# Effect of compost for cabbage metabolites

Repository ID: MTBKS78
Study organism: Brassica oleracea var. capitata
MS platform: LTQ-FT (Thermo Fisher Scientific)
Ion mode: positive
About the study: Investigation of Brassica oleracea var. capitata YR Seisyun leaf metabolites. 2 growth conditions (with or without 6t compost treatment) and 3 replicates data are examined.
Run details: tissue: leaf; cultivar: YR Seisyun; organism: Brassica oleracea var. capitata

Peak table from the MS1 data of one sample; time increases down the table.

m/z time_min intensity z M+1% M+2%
772.266 23.27 7.4e5 1 37 10
235.180 23.27 3.3e5 - - -
772.227 23.27 1.2e5 1 33 -
772.250 23.27 9.7e4 1 37 10
531.170 23.31 1.4e6 1 25 -
531.152 23.31 1.9e5 1 20 -
1061.334 23.31 6.2e4 1 67 -
236.184 23.40 7.6e4 - - -
469.353 23.55 5.6e4 - - -
501.160 23.61 2.0e5 1 24 -
742.255 23.61 1.2e5 1 45 -
469.353 23.76 5.1e4 - - -
378.035 23.91 4.4e5 - - -
235.180 23.91 3.5e5 - - -
531.170 24.07 5.0e4 - - -
457.206 24.22 6.6e4 - - -
236.184 24.25 7.4e4 - - -
903.291 24.28 5.5e4 1 40 -
379.039 24.81 5.8e4 - - -
469.353 24.85 6.7e4 - - -
235.180 25.16 3.4e5 - - -
737.228 25.19 1.1e6 1 44 11
978.323 25.19 3.8e5 1 51 18
737.193 25.19 1.5e5 1 42 -
978.263 25.19 6.2e4 1 45 -
737.213 25.22 7.7e4 1 27 -
619.276 25.41 9.5e4 1 37 -
236.184 25.41 7.5e4 - - -
707.217 25.56 2.4e5 1 36 -
948.313 25.56 1.1e5 1 46 -
236.184 25.78 7.8e4 - - -
236.184 25.91 7.2e4 - - -
380.032 26.30 1.5e5 1 17 13
379.038 26.30 7.1e4 - - -
235.180 26.41 3.6e5 - - -
737.228 26.69 3.0e5 1 46 8
978.323 26.69 1.1e5 1 57 -
540.612 26.87 7.0e4 - - -
810.398 26.87 6.1e4 - - -
236.184 27.02 8.5e4 - - -
236.184 27.36 7.7e4 - - -
236.184 27.47 7.5e4 - - -
469.353 27.69 6.3e4 - - -
236.184 27.78 8.3e4 - - -
235.180 28.13 3.9e5 - - -
235.180 28.24 3.7e5 1 22 -
380.032 28.74 1.6e5 - - -
266.232 28.88 5.3e4 - - -
236.184 28.92 8.5e4 - - -
469.353 29.31 5.8e4 - - -
236.184 29.38 8.2e4 - - -
540.946 29.38 6.1e4 - - -
810.916 29.62 2.2e5 - - -
811.418 29.62 1.0e5 - - -
235.180 29.77 3.9e5 1 23 -
609.269 29.84 5.9e4 - - -
235.183 29.92 5.7e4 - - -
469.353 29.95 5.4e4 - - -
810.373 30.01 5.1e4 - - -
235.180 30.41 4.1e5 - - -
380.032 30.41 1.6e5 - - -
378.025 30.44 7.5e4 - - -
235.180 30.80 4.0e5 - - -
609.256 30.83 9.0e4 - - -
236.184 31.15 9.0e4 - - -
609.291 31.26 5.0e4 - - -
378.039 31.61 5.5e4 - - -
235.180 31.64 3.9e5 - - -
380.033 32.00 1.5e5 - - -
1120.727 32.03 5.1e4 - - -
236.184 32.19 8.0e4 - - -
235.180 32.30 3.8e5 - - -
236.184 32.40 8.8e4 - - -
469.353 32.43 7.3e4 - - -
235.180 32.86 3.7e5 1 23 -
236.184 33.06 8.4e4 - - -
316.284 33.19 6.8e4 - - -
235.180 33.22 4.1e5 - - -
236.184 33.49 8.7e4 - - -
316.284 33.59 2.7e5 - - -
316.282 33.59 5.5e4 - - -
236.184 33.72 9.3e4 - - -
235.180 33.89 4.1e5 - - -
378.039 34.12 5.2e4 - - -
235.180 34.29 4.0e5 1 22 -
380.032 34.35 1.7e5 - - -
236.184 34.54 8.2e4 - - -
379.038 34.64 9.0e4 - - -
235.180 34.67 4.1e5 - - -
318.300 34.80 4.2e5 1 23 -
318.297 34.80 8.4e4 1 28 -
318.293 34.80 6.7e4 1 22 -
236.184 34.92 9.7e4 - - -
235.180 35.02 4.1e5 - - -
378.039 35.02 5.6e4 - - -
235.180 35.32 4.3e5 - - -
469.353 35.35 6.4e4 - - -
376.042 35.45 5.0e4 - - -
378.039 35.58 5.3e4 - - -
235.180 35.65 4.3e5 - - -
677.374 35.97 6.6e4 1 29 -
694.400 35.97 6.4e4 - - -
380.032 36.04 1.7e5 - - -
235.180 36.07 4.5e5 1 23 -
469.353 36.31 6.2e4 - - -
376.042 36.31 5.2e4 - - -
236.184 36.37 9.6e4 - - -
540.946 36.40 9.0e4 - - -
387.179 36.40 8.8e4 1 36 -
404.206 36.46 2.0e5 1 32 -
387.180 36.49 1.9e5 1 23 -
266.232 36.49 1.5e5 1 15 -
504.259 36.49 7.7e4 1 30 -
995.453 36.49 6.2e4 1 68 -
762.211 36.49 6.1e4 1 37 67
790.379 36.49 5.2e4 1 35 -
249.206 36.52 5.5e4 - - -
378.039 36.55 5.6e4 - - -
639.258 36.57 6.3e4 1 53 -
253.082 36.63 1.5e6 1 12 5
253.081 36.63 1.0e6 1 18 4
727.362 36.63 6.1e4 - - -
253.085 36.65 7.2e6 1 17 1
861.359 36.65 6.1e4 1 54 -
505.164 36.68 1.7e6 1 42 4
253.089 36.68 2.9e5 1 10 25
126.543 36.68 2.2e5 - - -
254.085 36.68 1.5e5 1 28 -
126.544 36.68 8.8e4 - - -
294.112 36.68 8.1e4 - - -
126.542 36.68 5.3e4 - - -
126.542 36.71 2.2e5 - - -
253.078 36.71 9.0e4 - - -
126.542 36.76 1.3e5 - - -
126.543 36.76 1.2e5 - - -
235.180 36.88 4.2e5 - - -
518.324 36.93 1.2e5 1 15 -
469.353 36.99 6.4e4 1 50 -
235.180 37.11 4.1e5 1 25 -
380.032 37.17 1.8e5 - - -
235.180 37.29 4.4e5 - - -
469.353 37.35 5.6e4 - - -
376.042 37.38 5.0e4 1 22 109
518.324 37.54 1.1e5 1 17 -
380.032 37.76 1.8e5 - - -
378.040 37.80 5.8e4 - - -
236.184 37.86 9.4e4 - - -
1118.722 38.10 2.0e5 - - -
380.032 38.13 1.7e5 1 23 -
236.184 38.13 1.0e5 - - -
469.353 38.20 6.2e4 - - -
235.180 38.43 4.7e5 1 21 -
235.180 38.70 4.6e5 - - -
380.032 38.83 1.7e5 1 19 -
469.353 38.99 6.3e4 - - -
235.180 39.03 4.6e5 1 23 -
380.032 39.06 1.8e5 - - -
520.339 39.26 6.4e4 1 29 -
236.184 39.33 1.1e5 - - -
469.353 39.43 5.2e4 - - -
377.041 39.49 1.2e5 - - -
378.035 39.53 5.9e5 - - -
540.946 39.59 9.4e4 - - -
235.180 39.63 4.8e5 1 2 -
469.353 39.66 6.2e4 - - -
380.032 39.89 1.8e5 - - -
235.180 39.92 4.9e5 - - -
520.339 39.92 7.0e4 1 24 -
1119.725 40.02 1.4e5 1 39 -
377.041 40.29 1.1e5 - - -
415.210 40.42 1.3e5 - - -
376.043 40.42 5.7e4 - - -
378.035 40.51 6.1e5 - - -
432.238 40.51 4.3e5 1 22 -
415.211 40.51 3.9e5 1 17 -
532.290 40.51 1.5e5 1 34 -
790.242 40.51 1.2e5 1 38 105
846.443 40.51 1.1e5 1 50 -
1023.485 40.51 8.2e4 1 63 22
235.180 40.54 5.1e5 1 22 -
649.384 40.54 5.0e4 1 49 -
599.409 40.60 1.1e5 1 40 -
380.032 40.69 1.9e5 - - -
378.035 40.72 6.1e5 - - -
235.180 40.72 4.9e5 1 20 -
377.041 40.75 1.2e5 - - -
236.184 40.82 1.1e5 - - -
380.032 40.89 1.9e5 - - -
235.180 41.17 4.9e5 - - -
469.353 41.21 5.0e4 - - -
454.292 41.27 9.3e4 1 41 -
236.184 41.40 1.2e5 - - -
469.353 41.46 4.9e4 - - -
236.184 41.60 1.0e5 - - -
236.184 41.76 1.1e5 - - -
380.032 41.79 1.9e5 - - -
338.341 41.82 7.2e4 - - -
378.035 41.85 6.2e5 - - -
235.180 41.85 5.1e5 - - -
496.339 41.85 1.2e5 1 24 -
778.538 41.85 9.2e4 - - -
380.032 42.14 2.0e5 1 18 -
236.184 42.14 1.1e5 - - -
583.414 42.21 7.1e4 1 51 -
235.180 42.27 5.0e5 - - -
236.184 42.37 1.2e5 - - -
540.612 42.60 1.3e5 - - -
380.032 42.77 1.9e5 - - -
236.184 42.87 1.2e5 - - -
380.032 43.20 2.0e5 1 19 -
236.184 43.23 1.1e5 - - -
378.035 43.29 6.8e5 - - -
380.032 43.29 2.0e5 1 19 -
235.180 43.53 5.3e5 - - -
380.032 43.59 2.1e5 - - -
235.180 43.79 5.3e5 1 24 -
377.041 43.79 1.3e5 1 5 78
380.032 43.85 2.0e5 1 21 17
235.180 44.09 5.2e5 - - -
708.468 44.09 7.3e4 - - -
378.035 44.12 6.6e5 - - -
540.946 44.18 9.3e4 - - -
235.180 44.22 5.2e5 - - -
380.032 44.22 2.1e5 1 20 -
378.035 44.35 6.8e5 - - -
236.184 44.51 1.1e5 - - -
937.589 44.70 5.1e4 - - -
236.184 44.80 9.7e4 - - -
954.615 44.83 2.2e5 1 51 -
378.035 44.86 6.9e5 - - -
380.032 44.86 2.0e5 1 21 -
775.536 44.86 7.6e4 1 52 -
613.482 44.89 2.7e5 1 30 9
380.032 45.34 2.1e5 1 18 -
707.464 45.34 1.7e5 - - -
378.035 45.37 6.8e5 - - -
235.180 45.41 5.7e5 - - -
377.041 45.41 1.4e5 - - -
378.035 45.47 6.9e5 - - -
235.180 45.51 5.5e5 - - -
380.032 45.54 2.0e5 - - -
716.567 45.64 1.3e5 1 41 11
236.184 45.71 1.3e5 - - -
378.035 45.92 6.9e5 - - -
380.032 45.92 2.1e5 - - -
236.184 45.95 1.2e5 1 6 -
376.042 45.95 7.5e4 1 8 -
756.554 46.11 5.5e4 - - -
380.032 46.30 2.2e5 1 21 -
378.035 46.33 7.3e5 - - -
235.180 46.33 5.8e5 1 20 -
235.180 46.46 5.5e5 - - -
380.032 46.46 2.0e5 - - -
377.041 46.62 1.3e5 - - -
376.043 46.62 6.6e4 - - -
235.180 46.84 5.6e5 1 19 -
378.035 46.94 7.2e5 - - -
377.041 46.94 1.3e5 1 6 -
235.180 47.00 5.5e5 - - -
380.032 47.00 2.1e5 - - -
554.176 47.10 6.1e4 1 41 -
540.946 47.13 6.9e4 - - -
380.032 47.23 2.0e5 - - -
236.184 47.26 1.3e5 - - -
236.184 47.39 1.4e5 - - -
380.032 47.45 2.1e5 1 19 -
378.035 47.48 7.0e5 - - -
235.180 47.48 5.7e5 - - -
724.491 47.55 7.9e4 - - -
235.180 47.64 5.7e5 1 18 -
378.035 47.79 6.9e5 - - -
235.180 47.85 5.7e5 1 20 -
714.507 47.91 7.2e4 - - -
380.032 48.00 2.2e5 - - -
378.035 48.15 7.0e5 1 15 30
235.180 48.15 5.7e5 - - -
376.042 48.19 7.2e4 - - -
235.180 48.31 5.7e5 1 20 -
235.176 48.34 7.6e4 - - -
236.184 48.37 1.4e5 - - -
236.184 48.53 1.2e5 1 7 -
716.567 48.63 3.8e5 1 40 -
380.032 48.75 2.2e5 1 20 -
378.035 48.78 7.5e5 - - -
377.041 48.94 1.5e5 - - -
378.035 49.03 7.9e5 - - -
380.032 49.03 2.2e5 - - -
378.035 49.18 7.0e5 - - -
378.035 49.36 7.9e5 1 13 30
236.184 49.39 1.4e5 - - -
540.612 49.39 6.6e4 - - -
403.232 49.47 5.2e4 - - -
380.032 49.74 2.3e5 - - -
378.035 49.84 7.5e5 - - -
235.180 49.84 6.1e5 1 21 -
764.531 49.84 3.4e5 1 58 17
769.487 49.84 8.4e4 1 44 -
585.451 49.87 3.3e5 1 35 11
1355.779 49.87 5.8e4 - - -
747.505 49.90 1.2e5 1 56 15
378.035 49.93 8.0e5 - - -
764.492 49.93 4.9e4 1 55 -
377.041 50.02 1.5e5 - - -
380.032 50.11 2.3e5 - - -
378.035 50.14 7.5e5 - - -
235.180 50.14 5.9e5 1 22 1
235.178 50.17 1.3e5 - - -
378.035 50.31 7.8e5 - - -
780.554 50.31 2.3e5 1 48 -
380.032 50.31 2.1e5 1 25 -
380.032 50.44 2.3e5 - - -
732.580 50.47 5.8e4 1 38 -
732.529 50.50 8.6e4 1 46 -
732.562 50.53 7.9e5 1 41 7
378.035 50.59 7.8e5 1 15 -
236.184 50.65 1.3e5 - - -
379.038 50.92 1.2e5 - - -
377.041 50.95 1.5e5 - - -
235.180 50.98 6.5e5 1 23 -
378.025 50.98 9.5e4 - - -
768.563 51.01 1.1e5 1 48 16
378.035 51.15 9.1e5 1 14 28
235.180 51.15 6.7e5 1 18 -
377.041 51.15 1.6e5 - - -
628.195 51.18 6.4e4 - - -
378.035 51.32 9.1e5 - - -
1123.717 51.32 7.8e4 - - -
381.035 51.32 5.9e4 - - -
236.184 51.39 1.6e5 - - -
732.562 51.42 5.0e5 1 37 7
1124.721 51.45 5.0e4 - - -
732.529 51.48 5.3e4 1 36 12
379.038 51.57 1.2e5 - - -
236.184 51.63 1.4e5 - - -
376.042 51.63 1.0e5 - - -
378.035 51.69 8.8e5 - - -
380.032 51.78 2.6e5 - - -
377.041 51.78 1.6e5 - - -
378.035 51.86 9.0e5 - - -
380.032 51.86 2.6e5 - - -
1140.657 51.86 1.3e5 - - -
235.180 51.89 7.3e5 - - -
391.284 51.94 1.1e5 1 38 -
308.000 51.97 5.3e4 - - -
726.326 52.00 5.0e4 - - -
609.269 52.00 4.9e4 1 44 -
378.035 52.03 9.3e5 1 15 30
236.184 52.03 1.6e5 - - -
391.284 52.03 1.0e5 - - -
236.184 52.17 1.2e5 - - -
956.632 52.23 9.7e4 1 59 14
378.035 52.32 8.2e5 1 13 29
377.041 52.32 1.5e5 - - -
843.676 52.32 1.0e5 - - -
842.673 52.49 1.9e5 - - -
379.038 52.49 1.1e5 - - -
236.184 52.51 1.4e5 - - -
608.307 52.69 5.4e4 - - -
607.291 52.72 1.9e6 1 42 7
794.578 52.72 9.8e4 1 47 -
724.371 52.74 9.0e4 - - -
303.646 52.74 6.9e4 - - -
380.032 52.77 2.0e5 1 21 -
1123.680 52.97 1.1e6 1 64 -
1139.654 52.97 1.8e5 - - -
377.041 52.97 1.4e5 - - -
236.184 52.97 1.3e5 - - -
378.035 52.99 7.5e5 1 13 28
1123.607 52.99 1.2e5 - - -
1123.753 52.99 5.0e4 - - -
1141.660 52.99 4.9e4 - - -
380.032 53.12 2.1e5 - - -
236.184 53.14 1.3e5 - - -
379.038 53.19 1.0e5 - - -
377.041 53.22 1.3e5 - - -
816.657 53.27 1.0e5 - - -
726.360 53.35 7.4e5 1 38 8
235.180 53.37 6.0e5 1 21 2
377.041 53.37 1.3e5 - - -
1124.610 53.37 7.6e4 - - -
726.327 53.42 7.9e4 1 42 -
495.114 53.53 5.2e4 1 20 -
1126.689 53.56 6.7e4 - - -
1124.721 53.56 5.9e4 - - -
380.032 53.61 2.1e5 1 21 15
236.184 53.61 1.2e5 - - -
1125.686 53.63 2.6e5 - - -
235.165 53.66 6.0e4 - - -
378.035 53.74 6.8e5 - - -
235.180 53.82 5.8e5 - - -
379.038 53.90 9.7e4 - - -
235.180 54.01 5.9e5 1 23 -
377.041 54.06 1.3e5 - - -
236.184 54.14 1.2e5 - - -
378.035 54.31 7.0e5 - - -
380.032 54.31 2.0e5 1 20 -
377.041 54.31 1.4e5 1 7 -
376.043 54.31 7.4e4 - - -
766.547 54.34 1.0e5 1 51 15
282.279 54.42 8.4e4 1 26 -
